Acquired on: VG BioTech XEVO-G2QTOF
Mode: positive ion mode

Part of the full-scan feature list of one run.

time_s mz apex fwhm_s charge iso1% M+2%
50 122.924 2.0e3 1 - - -
56 383.093 9.2e1 6 - - -
58 381.080 1.3e3 8 1 10 -
58 382.079 1.7e2 5 - - -
65 111.079 8.1e1 5 - - -
67 142.122 5.0e2 9 - - -
73 144.101 7.0e1 5 - - -
77 128.108 1.3e2 2 - - -
82 162.023 1.6e2 2 - - -
83 179.052 1.5e2 5 - - -
83 84.045 7.2e1 3 - - -
83 116.017 6.9e1 4 - - -
83 179.043 9.8e1 2 - - -
83 76.021 6.7e1 2 - - -
83 144.008 5.1e1 2 - - -
85 76.024 2.8e1 3 - - -
96 143.126 7.1e1 4 - - -
98 111.080 1.3e2 3 - - -
99 111.078 1.5e2 1 - - -
100 143.123 1.2e2 3 - - -
101 111.084 1.3e2 1 - - -
101 93.071 9.0e1 1 - - -
104 111.082 2.9e2 2 - - -
104 142.122 1.8e3 3 1 11 -
104 111.077 1.9e2 1 - - -
108 121.065 4.1e3 4 1 12 -
108 93.069 7.0e2 5 - - -
108 91.053 2.8e2 4 - - -
109 103.054 3.9e2 4 - - -
109 77.039 2.1e2 3 - - -
109 94.078 3.5e1 3 - - -
110 93.072 2.6e2 3 - - -
123 151.075 3.4e3 4 1 12 -
123 91.054 1.1e3 4 - - -
123 119.049 9.4e2 4 1 15 -
123 95.050 9.7e1 4 - - -
124 136.052 1.1e2 5 - - -
130 145.028 8.0e1 4 - - -
133 135.046 1.1e2 2 - - -
134 163.036 1.5e2 5 - - -
136 120.081 5.5e2 4 - - -
140 91.051 7.7e1 4 - - -
140 79.055 4.0e1 5 - - -
140 197.079 2.2e2 4 - - -
141 137.059 3.9e2 2 - - -
145 163.037 2.1e2 3 - - -
147 135.041 2.5e1 3 - - -
152 105.031 4.9e1 2 - - -
153 188.034 2.0e2 2 - - -
153 132.044 8.9e1 2 - - -
153 160.039 4.6e2 2 - - -
160 90.043 8.9e1 2 - - -
160 133.028 6.2e1 2 - - -
161 79.054 6.8e1 3 - - -
162 163.038 2.6e3 5 1 8 -
162 145.028 1.0e3 5 1 11 -
162 117.033 7.9e2 5 - - -
162 107.047 9.3e1 2 - - -
162 135.045 7.0e2 5 - - -
162 89.038 6.2e2 4 - - -
168 77.038 9.4e1 4 - - -
169 103.054 2.1e2 5 - - -
169 79.054 1.5e2 4 - - -
169 91.056 5.9e1 4 - - -
169 135.080 3.1e3 5 - - -
169 105.069 6.4e2 5 - - -
169 120.056 1.1e2 5 - - -
175 304.048 4.2e2 4 - - -
175 85.031 9.9e1 8 - - -
176 465.104 3.9e3 4 1 22 3
176 773.215 2.5e3 4 1 31 13
176 129.053 1.8e2 3 - - -
176 775.242 1.0e2 4 - - -
176 303.050 4.8e3 4 - - -
176 611.163 4.1e2 5 - - -
176 612.175 6.1e1 3 - - -
177 627.156 8.8e2 5 - - -
177 611.152 2.6e2 6 - - -
177 629.154 1.2e2 3 - - -
177 449.107 7.0e1 4 - - -
178 628.143 8.5e1 5 - - -
182 759.225 2.6e2 1 - - -
182 287.055 5.6e3 2 - - -
182 449.108 5.1e3 2 1 20 -
182 757.220 3.1e3 2 - - -
182 611.162 1.4e3 2 - - -
188 287.055 5.5e3 3 1 19 -
188 595.168 6.4e2 2 - - -
188 85.029 1.5e2 3 - - -
189 449.107 4.4e3 3 1 32 -
189 757.220 3.3e3 3 1 45 7
189 611.160 1.1e3 2 - - -
189 129.054 1.5e2 2 - - -
189 451.125 1.3e2 3 - - -
190 147.064 8.8e1 3 - - -
192 145.027 1.4e3 3 - - -
192 149.061 1.8e2 3 - - -
198 472.245 6.1e2 3 - - -
212 236.182 1.2e2 2 - - -
213 86.096 8.1e2 4 1 9 -
